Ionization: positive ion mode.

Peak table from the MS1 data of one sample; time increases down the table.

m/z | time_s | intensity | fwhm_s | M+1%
186.956 | 5 | 3.8e1 | 10 | -
186.954 | 20 | 3.9e1 | 12 | 10
130.963 | 34 | 6.1e1 | 4 | -
130.966 | 38 | 5.0e1 | 11 | -
143.959 | 39 | 4.4e1 | 6 | -
112.111 | 40 | 6.3e1 | 6 | -
129.138 | 42 | 7.7e1 | 4 | -
214.914 | 43 | 1.0e2 | 3 | -
680.821 | 43 | 8.4e1 | 3 | -
452.871 | 43 | 7.8e1 | 3 | -
105.002 | 43 | 5.9e1 | 4 | -
610.884 | 43 | 5.5e1 | 3 | -
153.951 | 43 | 5.2e1 | 4 | -
284.922 | 43 | 4.0e1 | 3 | -
265.927 | 43 | 1.5e2 | 3 | 28
201.973 | 43 | 1.4e2 | 4 | -
655.850 | 43 | 1.4e2 | 3 | -
540.871 | 43 | 1.4e2 | 4 | -
184.960 | 43 | 1.4e2 | 4 | -
383.924 | 43 | 1.3e2 | 4 | -
524.900 | 43 | 1.3e2 | 3 | -
412.913 | 43 | 1.3e2 | 4 | -
427.894 | 43 | 1.2e2 | 3 | -
442.871 | 43 | 1.2e2 | 4 | -
222.904 | 43 | 1.2e2 | 4 | -
149.953 | 43 | 1.1e2 | 4 | -
110.264 | 43 | 1.1e2 | 3 | -
526.892 | 43 | 1.0e2 | 3 | -
411.918 | 43 | 1.0e2 | 3 | -
542.873 | 43 | 9.7e1 | 3 | -
400.900 | 43 | 9.0e1 | 3 | -
541.875 | 43 | 8.7e1 | 4 | -
151.950 | 43 | 8.5e1 | 4 | -
100.024 | 43 | 8.3e1 | 4 | -
269.945 | 43 | 8.2e1 | 4 | -
123.040 | 43 | 7.7e1 | 5 | -
238.884 | 43 | 7.4e1 | 4 | -
216.945 | 43 | 7.0e1 | 4 | -
683.807 | 43 | 6.2e1 | 3 | -
527.888 | 43 | 6.0e1 | 4 | -
679.826 | 43 | 5.9e1 | 3 | -
105.964 | 43 | 5.9e1 | 3 | -
686.803 | 43 | 5.1e1 | 3 | -
264.933 | 43 | 5.1e1 | 3 | -
310.882 | 43 | 4.9e1 | 3 | -
900.790 | 43 | 4.9e1 | 2 | -
696.803 | 43 | 4.8e1 | 3 | 62
674.824 | 43 | 4.5e1 | 3 | 41
130.016 | 43 | 4.5e1 | 3 | -
611.886 | 43 | 4.4e1 | 3 | -
244.908 | 43 | 4.3e1 | 3 | -
430.878 | 43 | 4.2e1 | 3 | -
153.032 | 43 | 4.1e1 | 4 | -
443.868 | 43 | 4.0e1 | 4 | -
771.824 | 43 | 3.8e1 | 3 | -
496.906 | 43 | 3.8e1 | 3 | -
298.934 | 43 | 3.8e1 | 3 | -
556.848 | 44 | 1.0e2 | 3 | -
670.827 | 44 | 9.1e1 | 4 | -
110.311 | 44 | 8.0e1 | 3 | -
385.921 | 44 | 8.0e1 | 3 | -
270.945 | 44 | 7.3e1 | 3 | -
226.904 | 44 | 7.0e1 | 2 | -
239.963 | 44 | 6.9e1 | 4 | -
672.830 | 44 | 6.8e1 | 4 | -
399.900 | 44 | 6.1e1 | 4 | -
450.879 | 44 | 6.0e1 | 3 | -
308.890 | 44 | 5.9e1 | 4 | -
241.994 | 44 | 5.1e1 | 4 | -
694.788 | 44 | 4.2e1 | 3 | -
498.902 | 44 | 4.1e1 | 4 | -
314.923 | 44 | 6.8e1 | 3 | -
132.999 | 44 | 5.0e1 | 2 | -
328.892 | 45 | 6.2e1 | 3 | -
1042.431 | 48 | 1.2e2 | 2 | -
1213.342 | 48 | 7.8e1 | 3 | -
196.045 | 49 | 1.4e2 | 2 | -
275.845 | 50 | 1.1e2 | 3 | -
313.796 | 50 | 1.1e2 | 3 | -
167.020 | 50 | 9.8e1 | 3 | -
141.912 | 50 | 9.1e1 | 2 | -
449.730 | 50 | 7.5e1 | 3 | -
411.775 | 51 | 5.8e1 | 2 | -
105.111 | 51 | 1.1e2 | 4 | -
104.355 | 51 | 1.1e2 | 2 | -
104.401 | 51 | 6.1e1 | 2 | -
324.922 | 51 | 5.2e1 | 2 | -
102.053 | 52 | 1.0e2 | 5 | -
397.854 | 52 | 5.2e1 | 3 | -
120.064 | 52 | 5.1e1 | 6 | -
189.134 | 52 | 4.7e1 | 3 | -
642.965 | 52 | 5.6e1 | 3 | -
348.772 | 52 | 4.2e1 | 4 | -
379.058 | 53 | 4.6e1 | 2 | -
249.032 | 53 | 4.5e1 | 2 | -
476.156 | 55 | 1.4e2 | 3 | -
1492.304 | 55 | 9.2e1 | 2 | 89
133.058 | 55 | 9.0e1 | 5 | -
427.091 | 55 | 7.5e1 | 4 | -
384.076 | 55 | 6.3e1 | 5 | -
261.032 | 55 | 1.5e2 | 4 | -
279.043 | 55 | 1.3e2 | 3 | -
256.076 | 55 | 1.3e2 | 2 | -
448.159 | 55 | 1.2e2 | 3 | -
699.131 | 55 | 1.2e2 | 2 | -
196.044 | 55 | 1.2e2 | 2 | -
972.169 | 55 | 1.2e2 | 3 | -
770.117 | 55 | 1.2e2 | 2 | -
276.114 | 55 | 9.0e1 | 3 | -
1152.186 | 55 | 8.6e1 | 3 | -
163.058 | 55 | 7.2e1 | 4 | -
953.210 | 55 | 7.2e1 | 3 | -
302.129 | 55 | 6.9e1 | 2 | -
106.048 | 55 | 6.9e1 | 3 | -
683.133 | 55 | 6.5e1 | 2 | -
1207.130 | 55 | 5.8e1 | 2 | -
134.044 | 55 | 5.4e1 | 7 | -
227.066 | 55 | 5.1e1 | 2 | -
115.037 | 55 | 4.6e1 | 4 | -
949.151 | 55 | 4.1e1 | 3 | -
332.130 | 56 | 1.4e2 | 2 | -
855.004 | 56 | 1.4e2 | 3 | -
197.046 | 56 | 1.3e2 | 2 | -
650.199 | 56 | 1.2e2 | 2 | -
124.038 | 56 | 1.2e2 | 2 | -
145.050 | 56 | 1.2e2 | 4 | -
263.082 | 56 | 1.1e2 | 6 | -
307.075 | 56 | 1.0e2 | 3 | -
1023.149 | 56 | 9.3e1 | 4 | -
1120.174 | 56 | 7.4e1 | 3 | -
1126.155 | 56 | 6.7e1 | 2 | -
788.085 | 56 | 6.7e1 | 3 | -
351.055 | 56 | 6.5e1 | 4 | -
1006.193 | 56 | 6.4e1 | 3 | -
119.019 | 56 | 5.5e1 | 3 | -
576.069 | 56 | 5.2e1 | 4 | -
666.132 | 56 | 4.9e1 | 3 | -
778.061 | 56 | 1.1e2 | 6 | 56
810.067 | 56 | 1.0e2 | 6 | -
575.056 | 56 | 1.0e2 | 5 | -
697.126 | 56 | 1.0e2 | 3 | -
574.071 | 56 | 9.2e1 | 4 | -
1235.064 | 56 | 7.7e1 | 4 | -
1077.190 | 56 | 6.9e1 | 3 | 59
377.043 | 56 | 6.0e1 | 4 | -
320.033 | 56 | 5.4e1 | 3 | -
887.185 | 56 | 4.1e1 | 3 | -
892.963 | 57 | 7.9e1 | 5 | -
219.023 | 57 | 6.3e1 | 6 | -
1164.104 | 57 | 5.6e1 | 3 | -
517.003 | 57 | 1.0e2 | 5 | -
773.042 | 57 | 8.1e1 | 4 | -
615.158 | 57 | 5.7e1 | 3 | -
862.942 | 58 | 5.3e1 | 4 | -
870.989 | 58 | 5.0e1 | 3 | -
437.940 | 58 | 4.5e1 | 5 | -
601.882 | 58 | 4.4e1 | 5 | -
277.029 | 58 | 1.4e2 | 8 | -
437.949 | 58 | 5.7e1 | 4 | -
162.020 | 58 | 4.1e1 | 6 | -
230.986 | 61 | 9.3e1 | 14 | -
349.047 | 61 | 5.1e1 | 4 | -
397.039 | 62 | 3.9e1 | 8 | -
786.080 | 63 | 6.9e1 | 3 | -
251.068 | 63 | 4.9e1 | 4 | -
495.008 | 64 | 7.8e1 | 6 | -
397.032 | 64 | 3.8e1 | 4 | -
263.014 | 71 | 1.1e2 | 7 | -
131.033 | 74 | 4.7e1 | 16 | -
157.011 | 74 | 4.1e1 | 19 | -
405.973 | 75 | 6.4e1 | 6 | -
130.046 | 75 | 1.1e2 | 8 | -
405.979 | 75 | 9.3e1 | 4 | -
229.947 | 75 | 5.8e1 | 5 | -
504.953 | 75 | 4.6e1 | 4 | -
404.989 | 75 | 4.5e1 | 3 | -
409.002 | 75 | 3.8e1 | 4 | -
271.979 | 76 | 4.9e1 | 5 | -
619.994 | 76 | 4.5e1 | 4 | -
129.016 | 76 | 8.3e1 | 6 | -
197.043 | 76 | 4.1e1 | 5 | -
175.022 | 76 | 3.9e1 | 12 | -
256.078 | 77 | 9.9e1 | 4 | -
256.074 | 78 | 9.7e1 | 3 | -
124.037 | 78 | 8.5e1 | 3 | -
148.056 | 78 | 4.4e1 | 5 | -
162.075 | 80 | 5.8e1 | 3 | -
377.045 | 81 | 4.8e1 | 3 | -
113.962 | 82 | 7.0e1 | 10 | -
277.030 | 85 | 5.9e1 | 5 | -
346.042 | 85 | 5.6e1 | 8 | -
155.973 | 85 | 4.1e1 | 5 | -
133.030 | 87 | 8.8e1 | 7 | -
150.055 | 87 | 1.3e2 | 8 | 16
750.035 | 87 | 8.0e1 | 8 | 75
363.003 | 87 | 7.0e1 | 7 | -
162.019 | 88 | 1.1e2 | 10 | -
251.065 | 88 | 1.4e2 | 8 | -
615.167 | 88 | 6.0e1 | 5 | 27
1142.095 | 88 | 5.8e1 | 6 | -
974.191 | 89 | 8.1e1 | 6 | 44
751.052 | 89 | 8.0e1 | 4 | -
753.041 | 89 | 4.1e1 | 4 | -
233.055 | 89 | 1.4e2 | 8 | -
1140.089 | 89 | 1.2e2 | 5 | -
308.513 | 89 | 8.5e1 | 4 | -
736.078 | 89 | 8.0e1 | 6 | -
308.589 | 89 | 4.4e1 | 4 | -
290.078 | 89 | 4.0e1 | 8 | -
752.040 | 90 | 4.7e1 | 10 | -
721.068 | 90 | 4.2e1 | 4 | -
1110.101 | 90 | 3.9e1 | 6 | -
350.042 | 91 | 4.4e1 | 5 | -
428.006 | 91 | 6.6e1 | 4 | -
1053.154 | 92 | 6.2e1 | 6 | 54
870.961 | 92 | 5.6e1 | 7 | -
483.099 | 92 | 4.5e1 | 4 | -
524.050 | 92 | 5.0e1 | 7 | -
386.936 | 93 | 4.5e1 | 9 | -
139.003 | 94 | 5.0e1 | 9 | -
129.016 | 95 | 4.5e1 | 8 | -
175.117 | 95 | 3.8e1 | 12 | -
196.043 | 95 | 5.7e1 | 7 | -
635.983 | 95 | 4.1e1 | 7 | -
362.993 | 96 | 8.9e1 | 6 | -
358.093 | 96 | 5.2e1 | 5 | -
872.964 | 97 | 3.9e1 | 4 | -
333.999 | 97 | 8.8e1 | 4 | -
360.034 | 97 | 4.4e1 | 6 | -
280.080 | 98 | 1.2e2 | 7 | -
693.078 | 98 | 6.0e1 | 6 | -
427.993 | 98 | 7.9e1 | 4 | -
693.066 | 98 | 5.7e1 | 5 | 43
332.992 | 99 | 7.4e1 | 12 | -
722.037 | 99 | 5.9e1 | 8 | -
606.020 | 99 | 5.8e1 | 8 | -
707.072 | 99 | 5.5e1 | 8 | 26
669.124 | 99 | 9.8e1 | 7 | 35
723.045 | 99 | 9.6e1 | 7 | -
314.944 | 99 | 5.4e1 | 16 | -
427.986 | 100 | 8.2e1 | 5 | -
870.961 | 100 | 7.9e1 | 8 | -
350.048 | 100 | 4.7e1 | 5 | -
589.998 | 100 | 4.1e1 | 8 | 33
372.025 | 100 | 3.9e1 | 3 | -
559.986 | 100 | 3.8e1 | 8 | -
832.003 | 101 | 7.0e1 | 5 | -
753.056 | 101 | 6.4e1 | 6 | -
312.090 | 101 | 4.7e1 | 7 | -
834.016 | 101 | 4.6e1 | 8 | -
699.131 | 101 | 1.1e2 | 6 | -
849.019 | 101 | 8.2e1 | 11 | -
332.073 | 101 | 3.9e1 | 5 | -
803.042 | 102 | 1.1e2 | 8 | 31
390.044 | 102 | 1.1e2 | 10 | -
735.041 | 102 | 1.0e2 | 8 | 40
869.951 | 102 | 7.2e1 | 7 | -
753.045 | 102 | 6.8e1 | 5 | -
363.000 | 103 | 1.0e2 | 9 | 38
833.006 | 103 | 7.8e1 | 8 | -
357.977 | 103 | 5.8e1 | 9 | -
387.939 | 103 | 9.1e1 | 22 | -
869.964 | 103 | 6.1e1 | 3 | -
314.940 | 103 | 5.9e1 | 9 | -
835.009 | 103 | 5.0e1 | 6 | -
850.032 | 104 | 1.3e2 | 9 | 54
386.935 | 104 | 9.4e1 | 4 | -
228.964 | 104 | 5.1e1 | 10 | -
211.959 | 105 | 4.8e1 | 6 | -
256.124 | 105 | 4.8e1 | 3 | -
345.119 | 106 | 4.8e1 | 2 | -
124.039 | 109 | 4.1e1 | 4 | -
270.094 | 109 | 6.8e1 | 4 | -
158.002 | 111 | 4.7e1 | 10 | -
380.032 | 112 | 4.5e1 | 4 | -
482.092 | 112 | 6.4e1 | 3 | -
346.048 | 113 | 6.3e1 | 3 | -
312.127 | 113 | 1.0e2 | 3 | 16
298.562 | 113 | 5.9e1 | 6 | 37
101.021 | 113 | 5.3e1 | 5 | -
667.064 | 113 | 4.9e1 | 4 | -
349.083 | 113 | 4.1e1 | 4 | -
130.048 | 114 | 1.1e2 | 7 | -
538.123 | 114 | 1.0e2 | 4 | -
241.150 | 114 | 7.6e1 | 19 | -
666.064 | 114 | 5.8e1 | 3 | -
275.559 | 114 | 5.4e1 | 3 | -
409.079 | 114 | 4.6e1 | 4 | -
319.062 | 114 | 4.5e1 | 4 | -
136.074 | 114 | 8.1e1 | 5 | -
147.042 | 114 | 4.1e1 | 4 | -
166.067 | 115 | 8.9e1 | 4 | -
328.119 | 115 | 6.1e1 | 4 | -
130.965 | 115 | 4.3e1 | 16 | -
158.960 | 116 | 9.0e1 | 25 | -
414.152 | 117 | 7.6e1 | 3 | -
266.087 | 118 | 4.5e1 | 5 | -
210.059 | 119 | 1.2e2 | 3 | 7
505.983 | 119 | 4.7e1 | 3 | -
372.110 | 119 | 1.2e2 | 3 | -
160.077 | 119 | 5.7e1 | 2 | -
268.099 | 119 | 5.4e1 | 3 | -
122.067 | 120 | 6.1e1 | 6 | -
613.166 | 120 | 4.5e1 | 7 | -
130.966 | 120 | 5.6e1 | 8 | -
138.089 | 121 | 1.2e2 | 6 | -
412.155 | 121 | 9.0e1 | 5 | -
473.207 | 121 | 8.1e1 | 4 | 25
158.001 | 121 | 6.3e1 | 20 | -
141.957 | 122 | 1.3e2 | 27 | -
147.047 | 122 | 5.8e1 | 5 | -
436.191 | 122 | 4.1e1 | 4 | -
299.113 | 122 | 3.9e1 | 4 | -
152.052 | 123 | 4.3e1 | 4 | -
128.949 | 124 | 4.4e1 | 25 | -
324.105 | 125 | 5.7e1 | 5 | -
392.105 | 125 | 5.4e1 | 5 | -
457.978 | 126 | 6.3e1 | 5 | -
113.962 | 127 | 1.2e2 | 24 | 16
318.052 | 129 | 1.1e2 | 7 | -
195.065 | 129 | 6.8e1 | 4 | -
429.969 | 129 | 6.2e1 | 8 | -
732.045 | 129 | 3.9e1 | 4 | -
229.150 | 130 | 4.1e1 | 6 | -
705.094 | 130 | 1.4e2 | 8 | 34
180.086 | 130 | 8.9e1 | 3 | -
723.062 | 130 | 5.0e1 | 10 | -
479.050 | 130 | 4.5e1 | 4 | -
720.059 | 131 | 6.8e1 | 4 | -
722.063 | 131 | 5.4e1 | 5 | -
590.021 | 131 | 1.2e2 | 11 | 27
1093.104 | 131 | 7.0e1 | 8 | -
684.165 | 131 | 5.7e1 | 7 | -
785.055 | 131 | 5.6e1 | 8 | 31
1145.113 | 131 | 5.1e1 | 8 | -
316.081 | 131 | 4.8e1 | 6 | -
1146.097 | 131 | 4.1e1 | 3 | -
693.103 | 131 | 4.0e1 | 6 | -
1469.178 | 132 | 5.8e1 | 3 | -
707.094 | 132 | 4.4e1 | 6 | -
851.094 | 132 | 4.4e1 | 7 | -
315.997 | 132 | 1.3e2 | 8 | 18
609.084 | 132 | 8.1e1 | 8 | -
931.053 | 132 | 7.6e1 | 8 | 46
1064.145 | 132 | 6.9e1 | 4 | -
1466.144 | 132 | 6.2e1 | 3 | -
722.055 | 132 | 5.4e1 | 8 | -
1546.123 | 133 | 5.8e1 | 3 | -
1547.103 | 133 | 5.8e1 | 4 | 105
1548.135 | 133 | 4.6e1 | 4 | -
1044.185 | 133 | 4.6e1 | 4 | -
689.098 | 134 | 1.2e2 | 4 | -
587.184 | 134 | 8.7e1 | 5 | 43
1866.237 | 134 | 6.0e1 | 4 | 112
1510.222 | 134 | 5.9e1 | 6 | 69
1600.765 | 134 | 5.4e1 | 4 | 75
1707.301 | 134 | 4.6e1 | 3 | -
1827.268 | 134 | 3.8e1 | 4 | -
1493.190 | 134 | 1.5e2 | 5 | 71
1786.286 | 134 | 1.1e2 | 4 | 84
1467.167 | 134 | 1.1e2 | 7 | 71
145.047 | 134 | 9.5e1 | 7 | -
1144.099 | 134 | 9.1e1 | 8 | -
276.087 | 134 | 5.9e1 | 6 | -
1789.284 | 134 | 5.9e1 | 4 | 59
1466.169 | 134 | 5.8e1 | 4 | -
1573.144 | 134 | 5.6e1 | 6 | -
1840.218 | 134 | 5.5e1 | 4 | 66
1333.281 | 134 | 5.3e1 | 5 | -
1517.151 | 134 | 5.2e1 | 6 | -
1601.247 | 134 | 4.9e1 | 3 | 68
1561.277 | 134 | 4.3e1 | 2 | -
1144.113 | 135 | 9.8e1 | 9 | -
1224.147 | 135 | 6.4e1 | 8 | -
671.135 | 135 | 6.3e1 | 5 | -
764.123 | 135 | 5.4e1 | 8 | -
1706.329 | 135 | 4.0e1 | 4 | -
771.110 | 135 | 3.9e1 | 7 | -
1470.154 | 135 | 3.9e1 | 6 | 105
1098.100 | 135 | 5.1e1 | 3 | -
1137.175 | 135 | 4.8e1 | 7 | -
1803.317 | 135 | 3.8e1 | 5 | -
315.994 | 136 | 1.1e2 | 4 | -
721.060 | 136 | 1.4e2 | 10 | -
316.076 | 136 | 4.6e1 | 5 | -
479.057 | 136 | 4.5e1 | 9 | -
692.091 | 137 | 7.8e1 | 3 | -
1018.169 | 137 | 6.5e1 | 5 | -
576.037 | 138 | 5.6e1 | 3 | -
349.018 | 138 | 4.6e1 | 4 | -
334.041 | 138 | 4.1e1 | 4 | -
428.968 | 138 | 4.1e1 | 5 | -
286.137 | 140 | 5.2e1 | 5 | -
186.956 | 141 | 4.3e1 | 5 | -
158.960 | 142 | 1.1e2 | 8 | -
386.126 | 142 | 5.3e1 | 3 | -
540.129 | 142 | 3.8e1 | 6 | -
151.078 | 143 | 1.1e2 | 4 | -
180.063 | 144 | 1.3e2 | 3 | -
227.071 | 144 | 1.0e2 | 4 | -
